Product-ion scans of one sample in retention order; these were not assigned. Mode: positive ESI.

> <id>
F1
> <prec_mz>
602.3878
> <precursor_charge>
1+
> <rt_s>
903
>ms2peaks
104.106(1.00)
486.279(0.21)
266.062(0.16)
221.004(0.10)
502.326(0.09)
239.015(0.06)
457.216(0.06)
240.098(0.05)
284.072(0.05)
303.215(0.04)

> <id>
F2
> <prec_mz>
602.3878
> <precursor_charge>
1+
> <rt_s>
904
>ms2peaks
542.292(1.00)
544.320(0.21)
584.151(0.14)
543.230(0.12)
550.506(0.08)
585.284(0.06)
594.031(0.06)
483.305(0.05)

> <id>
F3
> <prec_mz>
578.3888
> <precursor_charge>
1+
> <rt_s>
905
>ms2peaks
520.231(1.00)
560.267(0.98)
184.031(0.54)
518.876(0.45)
561.282(0.32)
523.206(0.20)
547.782(0.14)
527.485(0.10)
185.065(0.10)
534.359(0.10)
398.915(0.09)
356.102(0.08)
520.950(0.08)
489.021(0.08)
177.193(0.08)
548.834(0.07)
242.075(0.07)
549.437(0.07)

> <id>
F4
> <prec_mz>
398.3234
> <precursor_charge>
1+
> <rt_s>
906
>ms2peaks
339.213(1.00)
237.154(0.21)
84.972(0.15)
255.067(0.14)
269.218(0.13)
219.193(0.12)
283.221(0.11)
241.146(0.08)
340.274(0.05)
297.236(0.04)
156.965(0.04)

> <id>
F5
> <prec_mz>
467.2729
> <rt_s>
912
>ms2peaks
449.262(1.00)
450.272(0.99)
183.989(0.39)
407.231(0.07)
422.333(0.06)
312.081(0.05)
410.997(0.05)
451.065(0.04)
457.992(0.04)
269.250(0.04)
368.311(0.04)

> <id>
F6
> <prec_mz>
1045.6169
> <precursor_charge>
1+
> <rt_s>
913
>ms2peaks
520.367(1.00)
543.457(0.50)
984.434(0.36)
542.553(0.35)
544.378(0.21)
986.389(0.18)
541.202(0.18)
1000.263(0.16)
483.295(0.15)
953.677(0.15)
942.421(0.15)
877.974(0.14)
485.186(0.12)
1014.037(0.11)
621.333(0.10)
941.456(0.09)
858.252(0.08)
972.313(0.08)

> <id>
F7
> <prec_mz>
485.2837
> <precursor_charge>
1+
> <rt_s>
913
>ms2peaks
485.279(1.00)
184.072(0.41)
146.981(0.29)
185.075(0.16)
104.106(0.16)
133.085(0.14)
339.275(0.11)
148.985(0.10)
337.265(0.07)
442.106(0.07)
267.858(0.07)
166.032(0.06)

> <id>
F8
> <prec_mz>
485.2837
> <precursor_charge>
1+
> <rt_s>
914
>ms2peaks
476.720(1.00)
393.282(0.86)
392.665(0.86)
467.305(0.66)
359.221(0.57)
468.368(0.34)
477.465(0.34)
299.211(0.32)
427.091(0.30)
378.271(0.25)
360.146(0.22)
443.384(0.19)
425.147(0.15)
442.402(0.13)
440.226(0.12)
395.250(0.11)
322.364(0.10)
449.311(0.09)

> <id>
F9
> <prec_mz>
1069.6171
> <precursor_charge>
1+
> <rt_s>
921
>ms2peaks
544.430(1.00)
1008.583(0.92)
542.375(0.64)
543.365(0.61)
810.999(0.26)
568.496(0.20)
1009.546(0.19)
1007.569(0.15)
1018.161(0.10)
483.276(0.10)
520.388(0.10)
566.489(0.09)
546.467(0.07)
954.529(0.07)
966.740(0.07)
993.843(0.06)
558.171(0.06)
485.162(0.06)

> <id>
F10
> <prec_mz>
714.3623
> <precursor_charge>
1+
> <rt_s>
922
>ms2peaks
520.294(1.00)
696.437(0.27)
611.182(0.22)
655.451(0.12)
520.958(0.10)
612.207(0.10)
654.123(0.09)
348.285(0.08)
544.358(0.07)
435.325(0.06)
573.478(0.06)
682.338(0.05)
656.433(0.05)
576.197(0.05)
615.467(0.05)
583.825(0.05)
260.213(0.05)
671.630(0.05)

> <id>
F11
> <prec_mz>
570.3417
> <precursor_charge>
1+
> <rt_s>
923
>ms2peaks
184.072(1.00)
104.106(0.47)
185.076(0.30)
186.076(0.19)
105.110(0.15)
570.342(0.12)
552.332(0.09)

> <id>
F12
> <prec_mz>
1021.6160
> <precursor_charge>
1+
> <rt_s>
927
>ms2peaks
520.362(1.00)
960.467(0.64)
1003.657(0.35)
542.404(0.34)
918.352(0.33)
875.238(0.20)
999.822(0.19)
931.515(0.15)
544.389(0.15)
881.430(0.14)
543.277(0.14)
509.342(0.13)
502.454(0.12)
880.581(0.11)
697.499(0.09)
932.567(0.08)
963.586(0.07)
711.461(0.07)

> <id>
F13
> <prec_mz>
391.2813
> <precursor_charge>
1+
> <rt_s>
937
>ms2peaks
279.059(1.00)
148.950(0.94)
113.031(0.40)
261.033(0.18)
167.006(0.18)
332.399(0.11)
373.209(0.09)
374.130(0.05)

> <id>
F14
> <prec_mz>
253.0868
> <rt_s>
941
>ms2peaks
235.146(1.00)
196.176(0.41)
236.239(0.36)
211.001(0.26)
138.035(0.19)
178.176(0.15)
195.131(0.14)
197.132(0.07)
217.219(0.06)
193.059(0.05)
207.233(0.05)

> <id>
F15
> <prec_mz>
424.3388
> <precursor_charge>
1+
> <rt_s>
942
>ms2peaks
245.127(1.00)
365.210(0.78)
263.179(0.66)
269.158(0.36)
189.114(0.35)
309.134(0.33)
283.147(0.33)
295.225(0.26)
175.154(0.26)
281.152(0.24)
179.095(0.23)
255.027(0.22)
165.075(0.19)
406.193(0.18)
161.036(0.18)
407.295(0.18)
193.054(0.16)
267.075(0.16)

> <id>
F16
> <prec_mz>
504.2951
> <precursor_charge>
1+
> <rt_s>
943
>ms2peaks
363.270(1.00)
361.268(0.22)
362.264(0.21)
486.269(0.14)
487.363(0.06)

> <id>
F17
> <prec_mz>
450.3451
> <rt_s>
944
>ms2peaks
405.157(1.00)
391.139(0.93)
432.261(0.62)
307.138(0.21)
156.961(0.21)
390.191(0.21)
120.994(0.20)
433.367(0.20)
135.104(0.19)
271.235(0.19)
148.029(0.16)
163.142(0.15)
320.175(0.15)
270.262(0.14)
392.225(0.14)
247.209(0.13)
199.060(0.13)
191.122(0.13)

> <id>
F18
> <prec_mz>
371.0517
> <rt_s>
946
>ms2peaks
355.010(1.00)
328.972(0.67)
259.156(0.40)
311.087(0.32)
353.212(0.26)
195.061(0.18)
241.077(0.17)
146.990(0.10)
128.965(0.09)
295.026(0.07)
312.179(0.06)
268.221(0.05)

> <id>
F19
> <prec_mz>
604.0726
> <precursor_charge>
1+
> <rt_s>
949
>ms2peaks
586.278(1.00)
543.348(0.61)
587.305(0.33)
544.250(0.29)
585.372(0.27)
560.313(0.19)
530.355(0.16)
552.032(0.15)
553.327(0.15)
541.220(0.14)
281.026(0.13)
569.408(0.13)
546.410(0.12)
450.196(0.09)
461.203(0.08)
471.702(0.08)
510.376(0.07)
522.239(0.07)

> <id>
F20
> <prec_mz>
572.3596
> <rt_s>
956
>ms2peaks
184.072(1.00)
185.076(0.19)
186.076(0.11)

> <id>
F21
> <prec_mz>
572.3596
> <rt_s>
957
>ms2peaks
554.313(1.00)
183.988(0.99)
184.993(0.23)
186.054(0.15)

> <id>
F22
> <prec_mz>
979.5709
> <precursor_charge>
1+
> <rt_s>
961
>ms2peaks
502.273(1.00)
478.356(0.50)
361.327(0.38)
918.543(0.33)
337.353(0.29)
876.575(0.23)
484.225(0.10)
906.266(0.08)
928.562(0.08)
961.828(0.08)
477.581(0.06)
949.536(0.06)
821.470(0.06)
935.418(0.05)
642.464(0.05)
659.032(0.05)
840.641(0.04)
338.779(0.04)

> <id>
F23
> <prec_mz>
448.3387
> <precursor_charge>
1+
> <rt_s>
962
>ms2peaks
403.163(1.00)
389.263(0.21)
269.170(0.15)
305.245(0.14)
329.126(0.10)
185.149(0.10)
287.291(0.09)
157.019(0.09)
121.122(0.09)
245.210(0.08)
203.164(0.08)
135.136(0.07)
161.086(0.07)
175.178(0.06)
319.237(0.05)
177.208(0.05)
147.132(0.04)
144.072(0.04)

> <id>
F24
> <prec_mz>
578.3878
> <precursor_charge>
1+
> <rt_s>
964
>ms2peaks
520.451(1.00)
560.316(0.16)
519.068(0.11)
533.341(0.07)
542.302(0.06)
535.397(0.05)
543.415(0.04)
481.098(0.04)
549.644(0.04)
561.413(0.04)

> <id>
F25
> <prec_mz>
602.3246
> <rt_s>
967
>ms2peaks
542.326(1.00)
544.353(0.16)
584.354(0.11)
543.361(0.07)
550.627(0.07)
585.395(0.06)
502.985(0.05)
483.375(0.04)
541.366(0.04)

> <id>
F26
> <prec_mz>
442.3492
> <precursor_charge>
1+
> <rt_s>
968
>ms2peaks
442.351(1.00)
239.201(0.39)
383.256(0.39)
397.248(0.38)
424.284(0.22)
227.113(0.16)
270.221(0.15)
145.102(0.13)
245.227(0.11)
271.185(0.11)
221.215(0.10)
263.203(0.10)
319.219(0.10)
307.232(0.08)
363.175(0.07)
281.227(0.06)
425.305(0.05)
163.063(0.05)

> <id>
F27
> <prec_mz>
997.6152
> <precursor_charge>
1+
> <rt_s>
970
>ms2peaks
980.641(1.00)
979.422(0.14)
640.685(0.13)
478.350(0.12)
970.874(0.12)
691.356(0.09)
876.462(0.09)
959.621(0.07)
915.288(0.07)
936.767(0.06)
875.609(0.06)
939.380(0.06)
520.401(0.06)
698.037(0.06)
591.368(0.06)
666.675(0.06)
894.448(0.06)
713.062(0.06)

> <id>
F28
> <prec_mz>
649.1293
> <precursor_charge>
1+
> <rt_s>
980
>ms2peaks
604.078(1.00)
631.391(0.42)
632.449(0.29)
546.312(0.09)
590.327(0.07)
589.391(0.06)
588.417(0.05)
613.556(0.04)

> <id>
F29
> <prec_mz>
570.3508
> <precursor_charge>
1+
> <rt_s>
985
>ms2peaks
552.302(1.00)
183.980(0.97)
553.366(0.12)

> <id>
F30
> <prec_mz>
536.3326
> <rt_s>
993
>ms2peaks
184.072(1.00)
104.106(0.36)
536.331(0.27)
299.060(0.25)
415.034(0.13)
281.049(0.13)
149.044(0.09)
518.320(0.08)
344.974(0.04)

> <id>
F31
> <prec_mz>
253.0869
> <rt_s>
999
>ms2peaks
235.161(1.00)
196.108(0.65)
236.247(0.28)
138.105(0.28)
210.888(0.26)
178.088(0.16)
194.973(0.08)
193.106(0.07)
236.892(0.05)
217.219(0.05)

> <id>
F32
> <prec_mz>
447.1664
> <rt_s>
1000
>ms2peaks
389.173(1.00)
431.094(0.47)
391.081(0.39)
289.036(0.38)
335.203(0.32)
141.067(0.31)
307.184(0.18)
430.350(0.12)
388.177(0.12)
429.254(0.12)
279.099(0.10)
387.224(0.08)
253.096(0.08)
271.140(0.07)
390.101(0.05)
343.166(0.05)
223.261(0.04)
431.980(0.04)

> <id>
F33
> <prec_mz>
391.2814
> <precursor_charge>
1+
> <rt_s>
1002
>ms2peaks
279.084(1.00)
148.943(0.88)
113.040(0.35)
260.970(0.28)
167.077(0.12)
71.094(0.12)
373.222(0.11)
374.268(0.05)
346.241(0.04)
333.182(0.04)
355.198(0.04)

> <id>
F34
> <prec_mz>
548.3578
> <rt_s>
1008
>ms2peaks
184.072(1.00)
185.076(0.37)
186.076(0.23)
104.106(0.04)
548.359(0.04)

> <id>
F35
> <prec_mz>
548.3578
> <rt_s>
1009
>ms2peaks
530.331(1.00)
184.051(0.74)
185.017(0.34)
185.994(0.19)
531.371(0.09)

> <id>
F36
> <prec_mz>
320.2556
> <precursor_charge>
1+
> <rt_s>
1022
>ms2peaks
320.254(1.00)
278.965(0.19)
184.095(0.19)
238.251(0.07)
302.217(0.06)
273.982(0.05)
121.102(0.05)
216.858(0.05)
302.789(0.04)
176.086(0.04)
163.963(0.04)

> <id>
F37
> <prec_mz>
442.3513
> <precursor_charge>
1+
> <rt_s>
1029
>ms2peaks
397.271(1.00)
271.095(0.33)
424.247(0.14)
242.232(0.07)
383.200(0.06)
396.329(0.05)
425.232(0.04)

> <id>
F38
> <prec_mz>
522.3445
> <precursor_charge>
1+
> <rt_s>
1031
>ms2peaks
184.072(1.00)
104.106(0.41)
185.076(0.33)
186.076(0.24)
522.343(0.20)
504.332(0.11)
105.110(0.11)

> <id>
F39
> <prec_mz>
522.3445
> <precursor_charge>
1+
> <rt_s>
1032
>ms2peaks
504.299(1.00)
184.012(0.27)
185.006(0.12)
185.920(0.08)
505.270(0.06)
522.351(0.04)

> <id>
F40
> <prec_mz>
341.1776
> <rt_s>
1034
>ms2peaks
323.264(1.00)
281.215(0.45)
309.217(0.28)
267.210(0.20)
137.176(0.20)
285.235(0.16)
249.242(0.16)
123.124(0.14)
325.030(0.14)
283.199(0.13)
171.066(0.13)
183.126(0.13)
207.145(0.13)
253.258(0.12)
290.033(0.11)
297.081(0.11)
153.072(0.11)
322.119(0.10)

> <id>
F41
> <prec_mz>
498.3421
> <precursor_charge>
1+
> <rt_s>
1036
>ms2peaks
184.072(1.00)
185.076(0.39)
186.077(0.32)
104.107(0.05)

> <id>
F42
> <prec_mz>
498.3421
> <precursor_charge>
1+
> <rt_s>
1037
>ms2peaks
480.325(1.00)
183.999(0.76)
184.985(0.35)
185.998(0.25)
479.422(0.06)
478.290(0.04)

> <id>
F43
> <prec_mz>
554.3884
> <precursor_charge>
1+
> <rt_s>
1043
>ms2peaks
496.270(1.00)
536.283(0.32)
537.462(0.23)
183.947(0.21)
413.358(0.19)
509.371(0.12)
495.505(0.06)

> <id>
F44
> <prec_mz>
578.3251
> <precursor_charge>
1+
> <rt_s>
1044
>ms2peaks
518.463(1.00)
560.245(0.56)
321.999(0.35)
535.220(0.33)
519.461(0.28)
184.040(0.19)
561.348(0.14)
267.980(0.10)
526.516(0.09)
520.331(0.07)
488.327(0.06)
507.233(0.06)
541.906(0.06)
293.782(0.05)
517.595(0.05)
240.116(0.05)
507.912(0.05)
536.353(0.04)

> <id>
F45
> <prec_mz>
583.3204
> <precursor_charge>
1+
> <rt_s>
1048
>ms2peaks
565.303(1.00)
341.363(0.27)
525.224(0.12)
566.200(0.08)
527.221(0.07)
532.102(0.04)

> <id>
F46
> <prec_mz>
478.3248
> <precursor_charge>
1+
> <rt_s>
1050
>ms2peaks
478.329(1.00)
419.261(0.52)
460.257(0.11)
337.277(0.06)
420.294(0.02)

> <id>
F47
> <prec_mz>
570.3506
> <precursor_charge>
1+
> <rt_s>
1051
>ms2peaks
552.324(1.00)
183.996(0.80)
553.365(0.18)

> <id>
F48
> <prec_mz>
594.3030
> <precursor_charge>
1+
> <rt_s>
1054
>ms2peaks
534.226(1.00)
535.228(0.22)
576.284(0.16)
478.306(0.11)
475.228(0.08)
184.055(0.08)
491.237(0.05)
520.252(0.05)
240.015(0.05)
551.254(0.04)

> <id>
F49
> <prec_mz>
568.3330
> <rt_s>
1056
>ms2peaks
509.263(1.00)
550.336(0.32)
184.023(0.17)
510.213(0.14)

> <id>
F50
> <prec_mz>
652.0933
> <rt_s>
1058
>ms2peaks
634.983(1.00)
497.363(0.25)
496.334(0.13)
170.964(0.10)
184.045(0.04)

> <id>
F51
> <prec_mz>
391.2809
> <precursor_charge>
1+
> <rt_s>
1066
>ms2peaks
279.090(1.00)
148.907(0.95)
113.061(0.33)
260.972(0.23)
167.042(0.18)
373.280(0.14)

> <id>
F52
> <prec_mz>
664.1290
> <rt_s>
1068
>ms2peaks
608.421(1.00)
607.520(0.67)
561.124(0.54)
646.449(0.35)
647.407(0.33)
184.099(0.30)
552.328(0.29)
518.379(0.27)
612.251(0.23)
523.252(0.22)
621.191(0.21)
641.476(0.17)
435.891(0.17)
619.150(0.16)
606.407(0.15)
604.574(0.15)
645.445(0.15)
612.902(0.14)

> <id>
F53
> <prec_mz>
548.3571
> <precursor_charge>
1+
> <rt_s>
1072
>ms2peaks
184.072(1.00)
104.107(0.46)
185.076(0.34)
186.076(0.24)
548.358(0.16)
105.110(0.14)
530.347(0.09)
461.262(0.04)

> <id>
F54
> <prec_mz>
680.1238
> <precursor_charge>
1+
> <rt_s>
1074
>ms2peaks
184.072(1.00)
459.245(0.19)
185.076(0.16)
104.106(0.10)
518.316(0.09)
146.981(0.08)
186.076(0.04)

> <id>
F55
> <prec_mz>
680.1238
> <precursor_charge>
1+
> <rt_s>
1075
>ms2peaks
518.353(1.00)
183.990(0.76)
662.392(0.67)
663.383(0.24)
628.925(0.19)
661.403(0.17)
621.490(0.16)
495.321(0.15)
185.068(0.15)
526.971(0.14)
635.522(0.13)
578.471(0.12)
591.845(0.10)
599.448(0.10)
624.468(0.09)
552.749(0.09)
528.816(0.09)
515.159(0.08)

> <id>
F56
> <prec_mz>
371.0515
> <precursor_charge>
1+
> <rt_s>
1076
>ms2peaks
311.146(1.00)
328.968(0.45)
355.025(0.40)
259.161(0.12)
330.127(0.11)
194.989(0.10)
353.196(0.09)
294.924(0.05)

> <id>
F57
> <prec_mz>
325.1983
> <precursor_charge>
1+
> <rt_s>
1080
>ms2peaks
307.224(1.00)
265.088(0.31)
267.164(0.19)
283.135(0.14)
308.186(0.13)
268.151(0.12)
269.227(0.12)
165.153(0.10)
280.235(0.08)
255.072(0.08)
279.168(0.08)
289.277(0.06)
205.211(0.05)
281.167(0.05)
249.290(0.05)
253.282(0.05)
263.168(0.04)
291.084(0.04)

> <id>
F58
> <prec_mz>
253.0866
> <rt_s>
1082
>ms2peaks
235.110(1.00)
196.073(0.61)
236.135(0.29)
138.024(0.24)
210.947(0.20)
178.118(0.17)
195.010(0.11)
217.144(0.08)
193.037(0.08)
210.119(0.04)
181.173(0.04)

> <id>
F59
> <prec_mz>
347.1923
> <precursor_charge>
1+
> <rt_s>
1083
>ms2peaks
329.272(1.00)
330.268(0.40)
290.291(0.35)
235.276(0.30)
287.232(0.30)
247.234(0.16)
302.108(0.16)
283.301(0.15)
273.178(0.13)
305.377(0.12)
123.133(0.12)
291.154(0.11)
301.193(0.10)
178.150(0.10)
275.235(0.09)
150.934(0.09)
284.195(0.08)
181.202(0.08)

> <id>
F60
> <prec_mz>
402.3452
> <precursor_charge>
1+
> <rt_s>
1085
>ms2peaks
342.260(1.00)
343.234(0.59)
402.347(0.27)
341.263(0.14)
240.218(0.12)
85.029(0.11)
239.250(0.06)
241.220(0.05)

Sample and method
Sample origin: Mus musculus
Material: lung
Method: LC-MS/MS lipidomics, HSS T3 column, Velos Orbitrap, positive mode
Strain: C57BL/6J
Project: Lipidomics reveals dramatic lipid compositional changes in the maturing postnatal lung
